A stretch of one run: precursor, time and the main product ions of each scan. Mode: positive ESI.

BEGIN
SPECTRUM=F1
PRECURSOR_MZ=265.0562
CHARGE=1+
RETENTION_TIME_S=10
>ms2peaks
163.0025,100
144.9918,31
205.0242,12
84.9596,12
181.0131,10
130.0496,8
177.9670,8
135.0074,6
116.9971,5
98.9864,5
102.9700,4
210.0050,4
101.9860,3
61.0401,3
151.0753,3
84.0444,2
195.9777,2
177.0290,2
119.9968,2
120.9805,2
90.9475,2
91.0541,2
194.9938,2
134.9611,2
148.9882,2
159.0191,2
83.0216,1
END

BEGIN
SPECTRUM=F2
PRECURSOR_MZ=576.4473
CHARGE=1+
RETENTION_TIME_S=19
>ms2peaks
130.1087,100
136.0483,28
164.9307,20
180.9049,10
154.0589,5
60.0560,4
306.8659,4
142.9481,4
132.0763,4
533.0432,3
234.0827,3
235.0290,3
152.0217,3
283.8596,3
322.9536,3
END

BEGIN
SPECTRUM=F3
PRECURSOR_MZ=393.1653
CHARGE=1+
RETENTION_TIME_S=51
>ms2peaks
188.0704,100
205.0970,27
146.0599,20
189.0736,6
114.0660,3
159.0916,3
144.0807,3
85.0285,2
206.1001,2
149.0233,1
132.0807,1
118.0649,1
147.0638,1
END

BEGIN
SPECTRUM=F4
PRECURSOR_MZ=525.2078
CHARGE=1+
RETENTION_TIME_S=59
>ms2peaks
188.0704,100
205.0970,28
146.0599,18
189.0736,6
144.0806,3
159.0917,2
206.1009,2
END

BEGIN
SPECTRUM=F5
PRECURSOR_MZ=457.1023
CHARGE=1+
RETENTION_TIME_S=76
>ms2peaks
210.0436,100
254.0332,96
236.0227,58
397.0705,55
192.0329,30
327.1007,23
415.0813,22
228.0542,20
353.0817,5
398.0733,5
272.0443,5
345.1108,5
255.0363,4
278.0439,4
211.0475,4
218.0113,3
156.0766,3
237.0258,3
296.0543,3
371.0903,2
56.9651,2
416.0848,2
328.1056,2
358.0598,2
174.0229,2
110.0712,2
114.0660,2
225.0979,2
164.0811,1
END

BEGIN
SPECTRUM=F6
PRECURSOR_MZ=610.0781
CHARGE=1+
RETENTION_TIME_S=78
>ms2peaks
254.0332,100
397.0704,68
236.0229,62
210.0436,57
415.0817,36
351.0650,27
327.1017,20
192.0329,19
228.0542,13
255.0375,7
369.0745,6
353.0796,6
272.0439,3
211.0461,2
345.1103,2
397.0182,2
371.0909,2
416.0870,2
218.0130,2
398.0713,2
435.2889,2
413.0420,2
299.8799,1
352.0688,1
357.7589,1
105.0331,1
70.0657,1
59.9647,1
END

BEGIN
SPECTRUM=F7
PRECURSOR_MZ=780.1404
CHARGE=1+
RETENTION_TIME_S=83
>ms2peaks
254.0332,100
342.0648,78
236.0225,62
397.0703,27
210.0437,24
360.0768,22
340.0483,17
422.0220,11
440.0312,9
415.0812,8
228.0553,8
327.1027,4
343.0690,4
272.0450,4
192.0325,3
564.4674,2
134.0598,2
675.7719,2
300.3256,2
383.6784,2
300.0932,2
354.0958,2
END

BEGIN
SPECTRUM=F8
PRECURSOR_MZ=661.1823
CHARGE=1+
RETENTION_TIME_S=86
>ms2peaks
259.0750,100
277.0854,65
482.1232,31
206.0486,18
321.0754,10
438.1330,10
160.0280,10
192.0330,9
260.0562,8
116.0018,8
142.0175,7
70.0654,6
218.0489,5
224.0592,5
134.0125,5
188.0384,5
254.0335,4
210.0439,4
97.9913,4
483.1265,3
339.0875,3
278.0684,3
260.0796,3
178.0387,2
342.0638,2
248.0589,2
159.0441,2
295.0960,2
278.0926,2
187.1088,2
236.0594,1
203.0339,1
439.1338,1
END

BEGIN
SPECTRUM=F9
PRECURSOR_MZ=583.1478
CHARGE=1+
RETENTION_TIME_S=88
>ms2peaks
234.0211,100
293.0576,72
275.0466,62
307.0368,47
274.0394,37
319.0369,25
232.0419,17
273.0312,14
208.0055,12
157.9899,11
361.0841,11
175.0165,11
187.0713,7
235.0233,7
360.1002,6
318.1653,6
411.1013,5
164.9998,5
230.0263,5
294.0624,5
243.0419,5
200.9953,4
86.0963,4
291.0423,4
276.0303,4
130.0497,3
308.0385,3
159.0764,3
132.1020,3
261.0320,3
393.0891,3
176.0007,3
478.1422,3
214.0311,3
100.0393,3
276.0544,2
END

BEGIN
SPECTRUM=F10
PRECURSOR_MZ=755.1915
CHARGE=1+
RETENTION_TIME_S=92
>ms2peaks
259.0750,100
277.0854,73
206.0488,13
344.1283,13
567.1758,12
321.0754,10
160.0282,8
260.0549,6
192.0330,6
116.0019,5
479.1971,5
491.0786,5
142.0173,4
134.0122,4
278.0933,4
260.0792,4
218.0488,4
523.1862,4
224.0598,3
188.0385,3
395.1273,3
97.9911,3
339.0872,3
345.1077,3
210.0444,2
227.0699,2
203.0336,2
248.0590,2
568.1797,2
159.0439,1
278.0657,1
462.1692,1
185.0229,1
492.0847,1
178.0386,1
303.0638,1
END

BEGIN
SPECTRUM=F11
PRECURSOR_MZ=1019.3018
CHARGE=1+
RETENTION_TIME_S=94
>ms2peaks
259.0751,100
277.0855,67
567.1765,29
344.1287,14
321.0757,11
491.0785,8
206.0487,8
260.0542,6
160.0278,6
278.0911,5
568.1803,5
260.0830,5
116.0018,5
287.0987,5
523.1840,5
479.1961,4
142.0178,4
339.0865,3
192.0329,3
224.0583,2
218.0490,2
395.1266,2
509.0924,1
377.1148,1
567.0914,1
178.0383,1
227.0702,1
203.0334,1
END

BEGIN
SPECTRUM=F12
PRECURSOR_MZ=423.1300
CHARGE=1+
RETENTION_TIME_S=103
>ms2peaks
259.0750,100
277.0856,77
274.0396,23
321.0758,22
129.1021,13
206.0491,12
363.0976,10
260.0561,9
116.0018,7
160.0285,6
339.0860,6
97.9915,6
319.1075,6
193.0018,5
218.0492,5
134.0123,5
247.0576,3
278.0900,2
114.0659,2
142.0177,2
188.0385,2
224.0595,2
260.0820,2
84.0807,2
192.0331,2
61.0399,2
130.0498,2
85.0287,2
174.9912,2
236.0600,1
322.0754,1
151.1116,1
79.0547,1
147.0758,1
193.1226,1
258.1437,1
END

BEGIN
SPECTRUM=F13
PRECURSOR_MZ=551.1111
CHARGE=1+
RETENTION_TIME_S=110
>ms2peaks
287.0995,100
259.0753,72
305.0105,56
277.0854,35
321.0739,30
262.9895,26
323.0226,26
491.0775,14
199.0279,13
206.0488,12
286.9993,12
61.0400,11
270.0733,7
280.9996,7
339.0871,6
86.0960,6
260.0593,5
130.0499,5
244.9799,4
312.8337,4
347.0315,3
218.0497,3
223.0373,3
526.9915,3
104.0538,3
463.2136,3
134.0126,3
275.0728,3
115.0315,3
343.9538,3
75.9495,2
END

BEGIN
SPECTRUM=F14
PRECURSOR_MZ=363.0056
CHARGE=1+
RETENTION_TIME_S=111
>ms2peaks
193.0018,100
174.9913,61
149.9961,55
259.0747,47
277.0858,32
131.9854,31
89.9636,21
175.9753,19
267.1227,17
168.1020,14
239.0117,14
196.0054,14
198.0210,13
130.1086,13
215.1388,12
186.1123,11
241.0271,11
207.1016,11
186.0842,10
185.0806,9
61.0400,9
153.0909,9
132.9695,9
86.0964,8
206.0487,8
221.1173,7
196.9890,6
116.0019,5
151.0391,5
157.9654,5
260.0582,4
302.9731,4
249.1122,4
223.0160,4
231.1015,4
121.0647,4
END

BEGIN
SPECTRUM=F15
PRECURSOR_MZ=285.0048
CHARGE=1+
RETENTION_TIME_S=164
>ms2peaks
267.9785,100
225.9684,98
117.0572,18
143.0729,18
164.0705,9
266.9840,7
239.0002,6
268.9818,6
224.9739,6
225.1116,6
61.0400,5
121.1010,5
197.9734,4
211.9893,4
158.0838,4
226.9716,4
207.1007,4
161.0963,4
99.0439,4
187.0620,3
85.0284,3
203.1064,3
285.0058,2
189.0908,2
169.0519,2
199.0636,2
144.0763,2
107.0490,2
145.0518,2
217.0745,2
249.1109,2
95.0855,2
131.0728,1
118.0605,1
221.1157,1
231.1009,1
END

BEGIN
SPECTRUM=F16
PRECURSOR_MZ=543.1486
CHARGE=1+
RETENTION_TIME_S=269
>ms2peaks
281.1053,100
299.1156,51
343.1064,18
367.1123,17
323.1272,16
325.0956,11
263.0946,9
385.1267,7
282.1089,7
114.0660,6
341.1379,5
255.1260,4
289.2152,3
300.1200,3
227.0952,3
56.9652,3
395.1002,2
423.0954,2
304.1216,2
95.0854,2
344.1090,2
441.1089,2
END

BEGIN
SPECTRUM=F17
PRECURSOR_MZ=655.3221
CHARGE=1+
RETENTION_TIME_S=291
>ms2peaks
190.9981,100
233.0092,92
205.0147,53
595.2902,41
187.0045,39
209.0081,36
98.9863,30
116.9970,27
162.9913,26
135.0075,25
98.9753,23
144.9806,22
158.9962,22
275.0186,21
613.3002,19
285.2564,17
138.0550,9
172.9871,9
186.9888,9
251.0178,9
110.9751,8
159.0079,8
61.0401,8
493.2468,8
146.9964,8
535.2576,7
177.0060,7
128.9854,6
223.0260,6
116.9857,6
204.0877,5
596.2727,5
126.9704,5
229.8058,5
189.0069,5
214.9844,5
END

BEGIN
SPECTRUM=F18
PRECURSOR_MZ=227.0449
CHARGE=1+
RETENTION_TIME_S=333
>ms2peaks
163.0026,100
84.9597,37
144.9919,25
114.0662,21
135.0075,15
181.0131,13
116.9970,13
98.9865,11
102.9700,10
101.9862,6
119.9969,5
186.0184,5
161.9697,5
120.9808,4
100.1119,4
117.9796,4
167.0703,3
56.9652,3
191.1063,3
86.0964,3
86.0599,2
119.9752,1
143.9970,1
153.0185,1
81.0698,1
END

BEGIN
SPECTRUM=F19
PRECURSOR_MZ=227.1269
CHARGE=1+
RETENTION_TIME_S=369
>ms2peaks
163.0025,100
84.9597,45
144.9919,31
116.9970,17
135.0075,16
114.0661,14
98.9865,12
102.9701,11
181.0129,11
101.9861,8
119.9967,5
163.9651,5
186.0185,5
120.9810,4
161.9693,4
119.9752,4
117.9796,4
100.1119,4
167.0701,4
86.0600,2
86.0967,1
153.0184,1
56.9653,1
114.9560,1
163.1122,1
191.1066,1
185.0661,1
END

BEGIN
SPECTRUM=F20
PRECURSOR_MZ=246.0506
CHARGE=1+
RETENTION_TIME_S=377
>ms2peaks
163.0025,100
144.9919,33
84.9597,24
181.0131,14
116.9970,11
135.0076,10
98.9865,9
102.9700,7
205.0246,7
186.0184,7
101.9862,5
136.9854,4
180.9749,4
119.9969,3
120.9805,2
56.9653,2
177.9672,2
124.0867,2
182.9701,2
116.0022,1
177.0292,1
97.9915,1
138.9810,1
129.0659,1
END

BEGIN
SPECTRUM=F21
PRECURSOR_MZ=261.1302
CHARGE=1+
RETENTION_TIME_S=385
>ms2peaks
261.1304,100
193.0019,11
120.0807,9
149.9966,7
200.9907,7
131.9852,6
109.0762,6
219.0040,6
201.1118,6
120.8733,5
61.0400,4
57.0332,4
END

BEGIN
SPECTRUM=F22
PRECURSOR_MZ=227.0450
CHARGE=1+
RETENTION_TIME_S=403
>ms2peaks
163.0026,100
84.9598,36
144.9920,26
161.9697,17
117.9796,16
114.0661,15
116.9970,15
135.0076,14
181.0132,12
98.9866,12
102.9702,11
163.9649,7
116.9721,7
101.9863,6
114.9561,6
186.0186,6
115.9640,5
119.9751,5
119.9969,5
120.9809,5
132.9669,3
100.1120,3
86.0965,3
139.9876,3
140.9955,2
179.9797,2
116.9517,2
134.9617,2
121.1011,2
118.9672,2
133.9744,2
167.0699,1
143.9591,1
184.9854,1
162.0072,1
153.0183,1
END

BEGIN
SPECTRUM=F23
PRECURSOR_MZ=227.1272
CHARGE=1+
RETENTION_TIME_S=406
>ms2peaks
163.0027,100
84.9598,41
144.9920,27
135.0076,17
116.9972,14
181.0130,14
98.9865,12
161.9698,12
163.9649,11
114.0660,11
102.9702,10
117.9798,8
119.9753,8
101.9862,7
119.9967,6
120.9807,5
186.0191,4
114.9562,4
100.1121,3
86.0966,3
118.9672,3
116.9720,3
116.9517,3
132.9667,3
115.9638,2
134.9625,2
167.0701,2
56.9652,2
117.9594,2
153.0183,2
135.9700,1
81.0700,1
141.9834,1
142.9910,1
121.1012,1
139.9883,1
END

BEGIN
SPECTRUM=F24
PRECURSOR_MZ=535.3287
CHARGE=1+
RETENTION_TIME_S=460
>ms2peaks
363.1700,100
307.1092,60
251.0461,34
419.2343,30
535.3289,9
234.9287,8
176.9120,8
475.2919,8
319.8230,7
88.0264,6
END

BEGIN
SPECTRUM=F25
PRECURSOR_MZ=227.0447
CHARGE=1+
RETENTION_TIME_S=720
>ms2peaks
163.0025,100
84.9597,47
144.9919,29
116.9970,17
135.0075,17
98.9865,13
161.9695,12
181.0130,12
102.9701,11
117.9796,10
101.9861,6
119.9967,5
120.9808,5
186.0186,5
163.9648,5
116.9719,4
162.0069,4
119.9751,4
114.9563,4
132.9667,3
115.9642,3
56.9652,2
143.9965,2
163.9406,2
153.0182,2
118.9672,2
143.9586,1
179.9794,1
139.9876,1
116.9520,1
140.9962,1
END

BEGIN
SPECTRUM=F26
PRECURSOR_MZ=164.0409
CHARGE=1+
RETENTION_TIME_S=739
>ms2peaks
141.0249,100
84.9597,51
164.0411,38
135.0075,26
116.9970,14
61.0400,12
102.9701,12
100.0756,9
118.9674,9
139.9818,9
140.9722,9
120.9810,8
139.0293,8
113.9633,7
98.9865,7
138.9811,7
119.9751,6
131.9744,5
136.9854,5
69.0338,5
144.9924,4
116.9662,4
147.0445,4
150.9799,4
132.9695,4
105.0334,4
91.9642,3
56.9653,3
99.0441,3
72.9374,3
136.0218,3
153.0186,3
136.0756,3
159.9695,3
119.9967,3
101.9864,3
END

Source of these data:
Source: Homo sapiens
Instrument: Q Exactive
Clinical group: no diabetes, overweight
Method: C18 RP-UHPLC, positive mode, Q Exactive
Material: urine
Study: IIN - Seed Urine Data
Keywords: Urine, Diabetes, Human
